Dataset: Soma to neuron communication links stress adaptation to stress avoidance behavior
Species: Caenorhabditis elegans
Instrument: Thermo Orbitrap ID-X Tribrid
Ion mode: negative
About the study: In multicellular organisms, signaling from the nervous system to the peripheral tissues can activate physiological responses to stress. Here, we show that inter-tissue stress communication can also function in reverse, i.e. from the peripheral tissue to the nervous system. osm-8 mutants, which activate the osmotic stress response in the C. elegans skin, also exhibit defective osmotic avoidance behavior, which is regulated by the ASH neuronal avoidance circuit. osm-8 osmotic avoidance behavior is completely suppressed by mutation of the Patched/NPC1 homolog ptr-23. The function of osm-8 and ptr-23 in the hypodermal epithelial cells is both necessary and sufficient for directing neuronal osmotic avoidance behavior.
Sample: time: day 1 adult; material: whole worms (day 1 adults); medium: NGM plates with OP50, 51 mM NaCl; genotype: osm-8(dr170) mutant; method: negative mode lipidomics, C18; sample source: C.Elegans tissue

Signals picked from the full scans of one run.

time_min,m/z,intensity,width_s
22.35,255.2408,4.2e4,13
22.38,508.3572,4.2e4,191
22.40,287.9835,3.7e4,4
22.43,283.2745,6.1e4,24
22.43,288.0047,3.9e4,35
22.44,255.2365,6.2e4,4
22.45,255.2413,3.9e4,14
22.47,278.1842,3.8e4,104
22.52,391.3148,7.2e4,192
22.52,775.6124,3.7e4,82
22.53,521.2079,3.7e4,75
22.54,287.9858,3.8e4,8
22.55,507.3541,1.3e5,290
22.55,311.1686,6.4e4,183
22.60,283.2542,5.0e4,11
22.68,399.3297,4.6e4,119
22.81,288.0046,3.7e4,3
22.82,283.2605,1.5e5,4
22.87,325.1843,6.2e4,216
22.90,283.2741,5.8e4,25
22.92,297.9892,5.4e4,116
22.98,314.9880,3.8e4,18
22.99,435.3146,3.9e4,247
23.01,283.2544,5.5e4,28
23.01,287.9837,3.7e4,3
23.01,283.2562,5.8e4,6
23.03,255.2366,5.9e4,4
23.03,283.2742,5.4e4,18
23.09,283.2546,5.1e4,8
23.15,463.3458,7.3e4,275
23.15,283.2741,5.4e4,10
23.29,283.2535,4.5e4,2
23.30,283.2604,1.1e5,5
23.34,283.2554,5.5e4,12
23.34,283.2742,5.3e4,17
23.39,283.2544,5.1e4,12
23.42,613.5595,5.0e4,177
23.42,283.2750,4.7e4,6
23.48,283.2553,5.3e4,9
23.49,451.3248,1.2e5,283
23.51,283.2546,5.1e4,16
23.53,283.2604,1.4e5,13
23.62,283.2560,5.9e4,8
23.70,283.2545,4.7e4,17
23.75,265.0482,1.6e5,284
23.77,283.2560,5.0e4,7
23.79,283.2744,5.2e4,26
23.87,283.2605,1.1e5,6
23.88,283.2741,4.7e4,12
23.91,283.2551,5.1e4,14
24.02,283.2605,1.1e5,9
24.05,283.2741,4.5e4,30
24.08,283.2561,5.2e4,4
24.10,683.1008,8.4e4,346
24.26,283.2604,1.2e5,10
24.26,387.9557,5.9e4,285
24.33,292.0250,5.9e4,292
24.35,283.2555,4.2e4,18
24.36,283.2548,5.5e4,17
24.36,338.2394,4.1e4,121
24.46,283.2560,4.6e4,3
24.46,283.2744,4.3e4,35
24.59,255.2366,5.9e4,3
24.60,283.2605,9.9e4,12
24.93,283.2744,3.8e4,20
25.02,283.9531,4.4e4,150
25.04,283.2560,5.3e4,29
25.21,283.2552,4.5e4,31
25.27,283.2743,4.0e4,3
25.29,365.9560,6.9e4,143
25.36,283.2730,3.8e4,29
25.40,529.2735,4.4e4,73
25.54,283.2557,4.7e4,21
25.64,527.4468,4.5e4,133
25.67,447.2701,1.0e5,211
25.68,285.0356,1.6e5,209
25.69,283.2555,4.2e4,12
25.72,447.9591,5.2e4,104
25.72,474.9779,5.0e4,103
25.73,283.2743,3.9e4,32
25.80,283.2560,5.3e4,5
25.90,337.2360,1.7e5,244
25.90,283.2537,3.8e4,1
25.91,449.0416,1.5e5,171
25.94,419.2389,6.9e4,145
25.96,367.0385,2.0e5,198
25.96,452.0161,6.0e4,158
25.98,390.0004,1.7e5,164
25.99,534.0193,4.0e4,75
26.05,307.9976,1.2e5,151
26.06,529.9623,3.8e4,38
26.07,556.9812,4.1e4,77
26.09,362.9815,9.4e4,180
26.09,280.9787,9.1e4,168
26.09,392.9749,6.0e4,133
26.11,370.0129,4.1e4,170
26.12,293.0503,3.7e4,34
26.30,531.2812,3.8e4,11
26.32,255.0485,5.7e4,9
26.32,319.0024,4.6e4,9
26.34,373.0103,2.2e5,7
26.34,291.0074,2.0e5,7
26.34,317.9767,1.9e5,7
26.34,481.9823,1.7e5,6
26.34,455.0134,1.5e5,7
26.34,399.9793,1.4e5,7
26.34,472.0036,1.4e5,105
26.34,537.0166,1.4e5,7
26.34,554.0067,1.2e5,9
26.34,369.9971,1.1e5,244
26.34,531.0449,1.0e5,9
26.34,701.0224,8.8e4,5
26.34,636.0096,8.6e4,7
26.34,619.0195,8.3e4,5
26.34,613.0478,8.3e4,8
26.34,350.1607,7.9e4,14
26.34,444.9845,6.6e4,37
26.34,526.9879,6.5e4,7
26.34,294.9870,6.1e4,5
26.34,481.2290,5.5e4,9
26.34,695.0507,5.3e4,4
26.34,718.0130,5.1e4,5
26.34,519.2810,5.0e4,10
26.34,498.0190,4.7e4,5
26.34,483.0083,4.3e4,9
26.36,797.0409,2.3e5,4
26.36,398.9817,1.8e5,5
26.36,839.0289,1.8e5,5
26.36,480.9848,1.7e5,5
26.36,316.9788,1.5e5,6
26.36,299.0061,1.4e5,6
26.36,407.1920,1.3e5,8
26.36,375.2023,1.2e5,8
26.36,485.0031,1.1e5,5
26.36,465.2340,1.1e5,5
26.36,463.0121,1.0e5,6
26.36,567.0061,1.0e5,5
26.36,433.2442,1.0e5,8
26.36,402.9999,9.7e4,5
26.36,447.2234,9.5e4,10
26.36,445.2442,8.8e4,8
26.36,381.0091,8.5e4,6
26.36,403.0209,8.5e4,8
26.36,477.2341,8.5e4,8
26.36,505.2654,8.2e4,6
26.36,435.2234,8.2e4,8
26.36,449.2391,8.1e4,8
26.36,562.9880,7.9e4,5
26.36,453.2340,7.3e4,9
26.36,567.0270,7.3e4,6
26.36,475.2547,7.3e4,10
26.36,493.2654,7.3e4,6
26.36,321.0179,7.2e4,8
26.36,401.0052,7.1e4,6
26.36,649.0091,7.0e4,4
26.36,395.1920,7.0e4,9
26.36,421.2079,6.7e4,8
26.36,489.2703,6.5e4,9
26.36,563.9857,6.5e4,5
26.36,485.0239,6.5e4,8
26.36,283.0286,6.0e4,5
26.36,400.9771,5.9e4,5
26.36,297.0953,5.7e4,7
26.36,389.2178,5.6e4,9
26.36,482.9795,5.4e4,6
26.36,491.2861,5.3e4,6
26.36,475.2183,5.3e4,8
26.36,509.2604,5.2e4,8
26.36,487.2547,5.1e4,8
26.36,320.9969,5.0e4,7
26.36,547.3127,5.0e4,9
26.36,486.9784,5.0e4,5
26.36,533.2969,4.9e4,8
26.36,690.9956,4.9e4,5
26.36,567.3024,4.8e4,5
26.36,772.9989,4.6e4,5
26.36,539.2712,4.6e4,8
26.36,451.2184,4.5e4,9
26.36,473.2749,4.5e4,9
26.36,471.2236,4.4e4,9
26.36,503.2496,4.4e4,10
26.36,503.2861,4.4e4,10
26.36,523.2760,4.3e4,9
26.36,608.9920,4.2e4,7
26.36,493.2290,4.2e4,9
26.36,551.3074,4.0e4,4
26.36,507.2810,4.0e4,10
26.36,521.2606,3.9e4,8
26.36,547.2762,3.8e4,8
26.36,535.3123,3.8e4,8
26.36,517.3016,3.7e4,8
26.36,549.2917,3.7e4,9
26.36,531.3174,3.7e4,8
26.36,517.2655,3.7e4,10
26.39,757.0261,2.7e5,7
26.39,391.1971,1.6e5,8
26.39,511.0173,1.6e5,7
26.39,799.0145,1.3e5,5
26.39,379.1971,1.1e5,8
26.39,477.2703,7.4e4,8
26.39,491.2497,7.2e4,10
26.39,449.2028,7.1e4,8
26.39,437.2390,6.7e4,8
26.39,535.2759,6.2e4,8
26.39,463.2184,6.0e4,10
26.39,318.9743,5.6e4,7
26.39,459.2598,5.5e4,10
26.39,417.2492,4.5e4,10
26.39,501.2338,4.1e4,11
26.39,447.2599,3.9e4,9
26.39,507.2447,3.9e4,10
26.39,551.2708,3.9e4,10
26.39,427.1969,3.7e4,10
26.39,391.2335,3.7e4,10
26.44,528.9574,8.8e4,8
26.44,509.0217,7.2e4,7
26.44,610.9604,7.0e4,4
26.44,574.9935,5.3e4,7
26.44,410.9872,4.8e4,8
26.44,305.0594,4.7e4,9
26.44,299.0811,3.8e4,13
26.44,360.9418,3.7e4,5
26.46,364.9512,2.2e5,9
26.46,446.9543,1.4e5,9
26.46,427.0186,9.1e4,9
26.46,345.0155,9.0e4,9
26.47,342.8763,6.8e4,5
26.47,492.9904,4.7e4,6
26.47,424.8794,4.6e4,5
26.47,263.0125,3.9e4,8
26.47,404.9437,3.8e4,5
26.48,276.8745,7.9e4,4
26.49,260.8733,9.5e4,5
26.49,254.8650,5.2e4,10
26.50,256.8657,7.0e4,8
26.50,272.8833,5.9e4,6
26.50,440.9490,3.8e4,9
26.51,358.9459,4.9e4,8
26.51,253.8661,3.7e4,15
26.55,365.0316,5.7e4,10
26.55,447.0346,4.1e4,12
26.56,283.0286,1.1e5,22
